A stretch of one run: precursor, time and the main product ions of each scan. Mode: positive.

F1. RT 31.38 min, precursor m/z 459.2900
149.060	4
291.077	5
346.166	6
347.141	45
385.193	12
402.227	38
403.196	90
403.236	100
440.349	6
441.255	50

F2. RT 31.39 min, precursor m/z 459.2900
401.452	12
402.399	89
403.361	100
403.988	9
441.459	10

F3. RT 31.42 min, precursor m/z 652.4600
195.202	100
547.574	48
565.723	52
592.737	14
594.798	21
596.050	17
596.741	33
620.785	14
634.765	61
635.691	52

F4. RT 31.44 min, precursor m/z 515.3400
347.140	4
385.191	2
403.203	19
441.255	31
459.265	100
497.318	3

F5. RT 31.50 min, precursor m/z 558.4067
457.475	27
458.528	32
459.489	31
497.515	81
498.486	17
502.494	16
515.551	73
539.746	27
540.669	100
541.609	62

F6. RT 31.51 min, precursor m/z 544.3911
114.097	15
138.095	18
186.827	16
192.861	17
227.201	23
259.170	17
401.225	100
428.916	17
457.286	60
502.865	17

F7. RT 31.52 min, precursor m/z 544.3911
457.414	100
458.426	5
487.585	7
488.496	11
499.599	7
509.572	8
512.707	6
525.622	20
526.593	35
527.477	18

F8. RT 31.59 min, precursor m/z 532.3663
457.463	100
469.556	15
471.548	14
472.533	11
474.685	12
476.466	8
487.584	19
497.568	8
513.694	35
515.526	40

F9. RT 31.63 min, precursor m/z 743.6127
322.353	6
476.537	37
477.563	7
544.621	5
545.674	6
588.693	13
589.754	6
630.760	18
631.718	100
632.636	3

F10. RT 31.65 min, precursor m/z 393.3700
109.143	4
169.182	10
191.244	3
281.980	8
309.336	6
323.366	4
337.386	9
374.437	3
376.402	100
377.273	3

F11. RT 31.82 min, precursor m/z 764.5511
199.223	85
459.486	4
487.558	7
579.778	7
623.680	3
705.407	4
746.054	5
746.969	22
747.788	100
748.724	3

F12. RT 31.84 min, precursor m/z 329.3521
98.984	36
135.080	13
189.127	16
195.034	12
203.143	40
217.159	12
285.299	11
299.313	100
311.314	15
312.298	63

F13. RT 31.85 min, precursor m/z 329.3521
135.175	13
175.118	15
189.225	20
203.213	46
251.180	18
253.038	36
255.318	11
273.292	26
287.313	14
311.364	100

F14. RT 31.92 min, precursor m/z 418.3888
97.128	5
111.135	5
113.053	23
127.169	2
131.133	100
149.099	3
155.120	3
360.386	3
399.895	3
401.446	12

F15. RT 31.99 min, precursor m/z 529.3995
444.110	10
455.333	10
469.526	21
472.820	10
473.546	46
485.810	10
494.540	12
510.976	28
511.614	100
512.498	44

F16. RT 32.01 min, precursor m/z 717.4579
135.080	13
149.096	6
163.149	3
184.073	43
191.143	100
519.420	3
563.488	4
604.437	4
605.498	4
631.551	2

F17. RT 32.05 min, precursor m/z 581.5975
299.163	100
518.549	3
521.641	2
522.518	2
525.507	5
546.551	2
563.715	11
564.784	6

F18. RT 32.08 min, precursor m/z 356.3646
187.218	4
223.204	3
229.289	5
230.235	6
256.313	3
269.174	4
285.805	4
299.303	7
339.421	100
340.187	6

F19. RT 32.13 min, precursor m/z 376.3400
236.285	7
250.123	10
293.353	31
294.829	6
302.377	24
316.395	7
331.724	7
358.418	100
360.432	5
367.948	7

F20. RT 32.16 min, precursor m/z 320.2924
123.159	19
135.176	11
175.178	10
222.155	16
235.209	31
258.116	9
302.376	100
303.325	25
310.840	13
318.118	12

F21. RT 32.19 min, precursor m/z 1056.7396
227.243	100
227.889	10
271.276	4
359.319	6
487.513	4
531.563	5
575.557	3
813.760	5
1039.403	6
1040.028	25

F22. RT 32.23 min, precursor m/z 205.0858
107.123	4
121.155	18
127.102	5
131.113	4
147.120	8
149.156	100
159.204	8
161.177	11
163.168	57
187.237	74

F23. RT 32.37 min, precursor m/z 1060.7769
227.276	100
228.015	7
359.404	15
447.510	2
755.740	2
817.743	4
976.038	2
1000.522	2
1042.845	5
1044.076	21

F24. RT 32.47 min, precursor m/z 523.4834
435.507	4
449.669	6
477.695	4
478.651	4
479.587	5
487.593	13
491.659	4
505.546	100
507.419	4
508.268	3

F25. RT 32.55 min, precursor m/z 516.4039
404.453	12
456.553	11
459.562	7
460.523	31
470.674	9
471.516	100
481.562	7
497.752	13
498.602	72
499.598	40

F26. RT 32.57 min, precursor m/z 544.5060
140.156	5
405.483	43
432.518	100
433.418	5
481.436	2
486.590	2
488.448	4
508.414	2
526.643	10
527.632	4

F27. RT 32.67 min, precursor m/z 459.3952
175.119	22
291.339	9
366.733	7
399.465	11
401.475	27
403.352	96
423.490	13
431.494	8
441.508	100
442.399	29

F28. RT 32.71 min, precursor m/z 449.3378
123.167	10
149.192	5
165.206	5
321.659	6
379.441	7
390.688	4
393.468	100
432.454	35
433.351	11

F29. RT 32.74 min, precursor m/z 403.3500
159.201	39
160.195	53
176.206	100
177.185	39
190.237	39
216.267	52
231.274	38
386.232	60

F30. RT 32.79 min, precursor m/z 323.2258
139.128	50
197.192	68
211.217	53
238.219	21
239.281	90
276.895	34
287.358	66
288.180	29
306.374	100
313.977	23

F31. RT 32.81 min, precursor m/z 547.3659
473.565	9
487.588	12
489.590	12
490.533	8
491.597	10
514.603	22
515.661	26
528.577	27
529.597	100
530.635	23

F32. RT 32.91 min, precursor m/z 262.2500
109.129	34
135.162	28
149.151	32
170.149	14
178.111	25
227.272	18
233.220	13
244.230	100
245.241	72
246.124	14

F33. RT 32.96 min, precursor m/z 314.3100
131.103	66
182.116	83
216.226	90
237.202	98
253.180	78
255.306	68
257.183	100
271.319	95
280.288	84
285.154	69

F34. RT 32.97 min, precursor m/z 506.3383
394.476	38
433.519	16
443.525	21
450.380	48
470.662	28
471.494	33
474.694	17
487.874	49
489.676	100
497.395	15

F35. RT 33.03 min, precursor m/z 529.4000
417.448	6
471.500	12
473.517	100
474.770	5
484.590	7
493.333	9
494.430	5
510.613	15
511.587	56
512.437	12

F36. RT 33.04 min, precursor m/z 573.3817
459.534	11
461.486	10
513.659	19
515.539	38
516.568	13
517.483	10
554.572	38
555.640	100
556.578	17
564.366	9

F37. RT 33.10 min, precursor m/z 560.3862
347.141	5
403.204	76
459.266	100
515.328	45

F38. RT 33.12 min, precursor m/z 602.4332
489.576	14
514.860	7
515.497	100
526.533	7
544.545	10
546.546	9
557.601	7
583.674	20
584.653	44
585.602	25

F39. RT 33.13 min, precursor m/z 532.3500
440.831	7
474.547	9
475.459	11
476.394	51
487.579	17
489.559	17
500.549	11
513.669	23
514.555	100
515.571	35

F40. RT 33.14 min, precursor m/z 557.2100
183.202	8
340.122	8
498.586	3
499.525	3
500.523	3
501.439	3
521.721	2
538.631	14
540.144	100
540.834	3

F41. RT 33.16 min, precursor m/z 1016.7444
227.214	100
228.208	3
271.242	5
359.297	8
998.861	4
999.920	18

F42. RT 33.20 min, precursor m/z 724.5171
199.229	6
210.213	100
210.918	6
227.284	8
599.791	4
625.740	11
626.732	4
630.756	26
706.742	13
707.692	4

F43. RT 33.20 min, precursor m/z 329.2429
98.984	1
195.035	1
273.067	1
280.299	1
281.302	1
298.310	12
299.313	10
329.243	100

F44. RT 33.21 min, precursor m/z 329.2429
245.209	10
251.012	15
253.132	21
268.324	13
271.286	8
273.283	27
287.272	9
297.342	9
311.242	100
312.347	13

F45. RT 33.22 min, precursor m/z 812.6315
95.086	6
97.101	4
109.102	4
110.021	10
120.966	38
146.981	5
184.073	41
207.998	100
299.312	3
605.549	13

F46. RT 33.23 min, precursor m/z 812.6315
208.063	32
515.495	100
605.811	37
627.768	29
714.862	16
725.725	46
727.409	8
753.677	21
754.767	13
794.807	19

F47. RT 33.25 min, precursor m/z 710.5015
195.089	15
196.206	100
196.940	5
569.777	3
647.696	2
650.910	4
652.813	3
675.071	3
691.812	6
692.815	11

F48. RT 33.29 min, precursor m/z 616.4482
503.615	55
504.571	25
515.536	81
516.524	52
517.562	100
518.542	34
529.543	28
571.602	29
598.664	82
599.653	35

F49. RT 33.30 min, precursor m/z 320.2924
122.161	32
124.039	42
150.080	63
152.018	59
165.190	81
219.137	60
223.953	36
260.292	33
264.759	100
278.268	93

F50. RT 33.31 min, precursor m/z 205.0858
97.130	8
120.994	7
131.065	5
147.147	5
147.936	7
149.194	100
163.201	79
164.087	15
188.192	98
188.864	4

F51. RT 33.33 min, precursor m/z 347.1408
197.036	18
215.047	4
291.078	100
347.141	56

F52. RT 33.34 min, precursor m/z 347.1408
291.156	100
291.902	9

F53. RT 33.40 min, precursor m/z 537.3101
171.124	2
281.173	8
282.210	10
283.333	6
477.657	5
481.549	3
503.243	3
504.313	26
520.162	100

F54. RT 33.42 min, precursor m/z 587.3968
515.493	19
524.585	12
526.757	10
527.534	17
529.614	30
530.717	10
531.614	22
568.844	27
569.677	100
570.551	25

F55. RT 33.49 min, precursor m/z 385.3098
189.106	12
217.197	100
217.850	10
329.394	2

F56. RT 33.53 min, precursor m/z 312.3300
240.240	1
256.263	7
312.326	100

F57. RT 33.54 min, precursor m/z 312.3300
239.290	25
256.285	100
256.968	10
270.335	3
294.329	24
295.314	5

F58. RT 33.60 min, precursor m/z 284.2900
187.215	3
200.195	6
202.243	5
223.200	3
231.259	3
239.285	15
240.304	6
266.295	100
267.333	46
268.180	4

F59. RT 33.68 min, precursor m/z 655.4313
570.390	25
579.646	14
595.705	14
596.826	15
597.695	24
599.589	26
610.907	14
636.735	19
637.712	100
638.707	55

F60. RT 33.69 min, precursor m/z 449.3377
123.059	5
247.268	6
389.432	11
391.438	13
393.427	9
413.453	15
430.710	10
431.524	100
432.496	9
433.313	4

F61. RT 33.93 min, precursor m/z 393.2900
113.145	33
149.147	62
150.129	63
151.077	34
262.304	14
263.258	15
279.319	14
280.297	60
281.273	100
376.415	84

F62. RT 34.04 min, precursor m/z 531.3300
213.031	5
269.094	3
292.202	7
307.074	3
307.109	5
363.166	28
419.198	100
475.260	35
512.421	2

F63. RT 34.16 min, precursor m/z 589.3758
477.511	18
526.637	40
529.442	35
530.604	80
531.607	24
533.391	14
544.593	27
570.727	31
571.655	100
572.609	25

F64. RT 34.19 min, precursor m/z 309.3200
125.166	54
126.091	39
165.053	100
189.198	14
193.134	17
195.113	19
232.058	27
239.302	27
250.271	20
267.302	19

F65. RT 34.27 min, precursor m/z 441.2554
315.286	5
329.335	4
339.350	6
355.338	4
367.262	4
385.368	100
395.451	25
413.341	5
423.494	15
424.522	10

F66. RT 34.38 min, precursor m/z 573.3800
499.577	7
513.455	10
515.610	17
516.577	10
517.531	23
530.647	8
531.565	12
554.916	29
555.619	100
556.641	15

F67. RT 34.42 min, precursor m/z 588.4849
503.515	18
525.597	9
530.679	39
531.653	9
543.565	100
553.633	10
558.538	9
569.703	11
570.742	60
571.595	30

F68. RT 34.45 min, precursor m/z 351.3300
165.195	9
207.217	11
225.252	10
239.257	10
253.300	11
267.302	18
281.293	11
295.354	11
321.399	45
333.414	100

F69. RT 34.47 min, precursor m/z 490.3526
273.269	20
329.389	8
391.466	3
432.708	3
434.526	3
445.544	3
455.457	23
471.657	8
472.692	34
473.520	100

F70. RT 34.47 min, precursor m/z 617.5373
106.911	5
140.143	7
167.866	5
202.967	5
206.978	5
460.795	5
478.413	6
504.433	5
518.538	5
530.431	100

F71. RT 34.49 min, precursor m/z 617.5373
505.597	8
529.586	8
530.670	76
557.574	17
559.632	25
561.677	9
571.804	9
572.722	12
599.633	100
600.673	21

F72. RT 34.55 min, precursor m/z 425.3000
99.096	27
100.138	9
141.154	13
156.167	10
219.243	8
233.200	5
313.322	9
323.389	6
341.390	24
369.382	100

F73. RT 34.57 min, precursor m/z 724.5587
116.967	4
146.982	3
184.073	8
195.036	15
199.169	3
518.404	15
548.157	3
604.535	7
626.516	4
630.528	100

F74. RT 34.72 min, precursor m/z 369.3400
85.120	67
149.127	39
243.209	100
244.040	7
245.276	6
281.251	6
311.364	8
313.311	42
326.655	20
327.367	20

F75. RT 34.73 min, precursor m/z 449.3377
123.080	59
323.355	25
375.426	24
392.435	49
393.364	100
407.448	35
413.501	61
430.691	60
432.452	37
433.325	36

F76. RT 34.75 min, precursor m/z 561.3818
477.541	7
501.469	17
503.665	32
505.608	12
515.566	10
516.532	23
525.686	7
542.570	40
543.627	100
544.615	7

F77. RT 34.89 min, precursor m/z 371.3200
129.071	27
147.041	18
195.217	3
259.271	100
260.147	5
315.392	7
329.308	33
330.174	3
355.259	10

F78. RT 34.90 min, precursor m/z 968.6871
111.044	2
171.138	12
227.200	100
283.263	12

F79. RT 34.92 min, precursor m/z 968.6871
443.499	10
531.491	10
543.671	12
725.847	12
828.819	12
883.531	14
937.133	11
950.180	20
951.333	53
951.944	100

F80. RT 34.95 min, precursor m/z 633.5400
476.738	5
519.729	28
520.629	89
521.615	100
573.661	4
575.447	5
577.699	8
588.335	3
615.705	13
618.628	5

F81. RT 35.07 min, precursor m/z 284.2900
96.059	12
166.204	36
199.957	22
202.955	14
238.184	21
241.259	16
242.177	22
252.265	10
265.254	20
267.276	100

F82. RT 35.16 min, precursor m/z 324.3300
83.102	48
137.175	45
142.129	90
170.098	100
177.172	52
241.177	58
280.330	78
283.336	57
308.224	63
315.072	78

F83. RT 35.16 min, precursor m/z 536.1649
149.045	56
167.055	21
221.084	9
223.063	8
225.042	7
281.051	52
299.062	100
344.976	29
359.028	12
415.036	17

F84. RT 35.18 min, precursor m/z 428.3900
98.984	38
115.075	35
216.232	62
244.263	100
339.324	44
343.129	29
350.343	52
368.356	59
398.399	52
410.342	27

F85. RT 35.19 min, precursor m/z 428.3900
209.181	7
270.316	18
319.168	58
330.338	6
341.173	100
342.336	11
371.360	6
372.442	38
381.709	8
393.450	10

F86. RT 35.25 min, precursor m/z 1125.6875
940.661	32
1024.062	47
1024.959	34
1027.612	29
1041.123	100
1079.639	41
1080.291	30
1089.946	64
1103.089	30
1107.772	86

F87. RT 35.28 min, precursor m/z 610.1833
149.045	41
167.055	19
221.084	50
239.094	34
281.051	25
285.009	100
299.061	49
355.069	94
400.985	21
418.995	18

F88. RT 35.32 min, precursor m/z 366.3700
111.114	11
156.202	14
198.242	59
241.171	7
255.027	6
281.712	7
283.265	14
306.318	8
334.321	7
348.408	100

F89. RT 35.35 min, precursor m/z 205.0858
105.121	3
123.109	23
147.099	36
149.182	100
161.062	4
164.121	20
169.208	4
196.823	5
200.247	7

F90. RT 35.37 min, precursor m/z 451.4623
140.143	100
149.163	2
219.232	2
349.300	2
395.227	10
433.526	69
434.506	8

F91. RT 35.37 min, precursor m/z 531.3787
227.083	9
269.094	5
321.125	6
325.158	3
363.135	9
377.188	100
419.198	73
433.250	62
475.260	43
489.314	10

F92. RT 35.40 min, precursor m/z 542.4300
123.117	41
124.120	20
283.263	5
284.266	6
300.290	4
301.293	6
340.321	41
341.324	83
342.327	60
542.430	100

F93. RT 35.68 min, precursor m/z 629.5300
363.274	5
431.337	52
461.335	7
475.399	20
487.400	7
500.407	3
517.397	100
543.461	25
557.478	3
614.497	5

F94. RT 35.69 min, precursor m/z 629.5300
364.437	3
431.485	20
461.503	5
475.572	5
487.564	7
490.578	2
517.529	100
518.309	5
543.625	17
599.669	3

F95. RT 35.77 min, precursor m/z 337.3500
97.125	59
109.142	70
111.149	60
125.152	43
127.169	24
137.155	51
151.172	100
153.199	17
193.207	54
320.390	68

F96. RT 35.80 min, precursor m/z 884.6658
227.267	100
227.911	16
271.313	5
359.409	6
867.080	3
867.955	7

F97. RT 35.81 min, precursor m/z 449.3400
109.126	33
151.098	42
333.387	26
375.666	46
379.459	23
392.853	44
404.654	24
430.688	90
432.528	100
433.292	48

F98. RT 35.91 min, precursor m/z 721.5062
184.070	60
559.614	33
606.676	41
609.734	38
623.723	35
661.749	73
663.812	54
702.745	74
703.702	100
704.732	29

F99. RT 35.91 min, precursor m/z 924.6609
111.044	3
171.138	17
227.200	100
283.263	18

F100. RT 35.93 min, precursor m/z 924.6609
227.254	100
227.957	10
839.778	3
907.221	4
907.868	16

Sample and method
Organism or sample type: Homo sapiens
Instrument: LTQ Orbitrap Velos
This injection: material: primary human airway epithelial cells; treatment: mock infection; time: 24 h; method: lipidomics LC-MS/MS positive mode, HSS T3 column, LTQ Orbitrap Velos
Study: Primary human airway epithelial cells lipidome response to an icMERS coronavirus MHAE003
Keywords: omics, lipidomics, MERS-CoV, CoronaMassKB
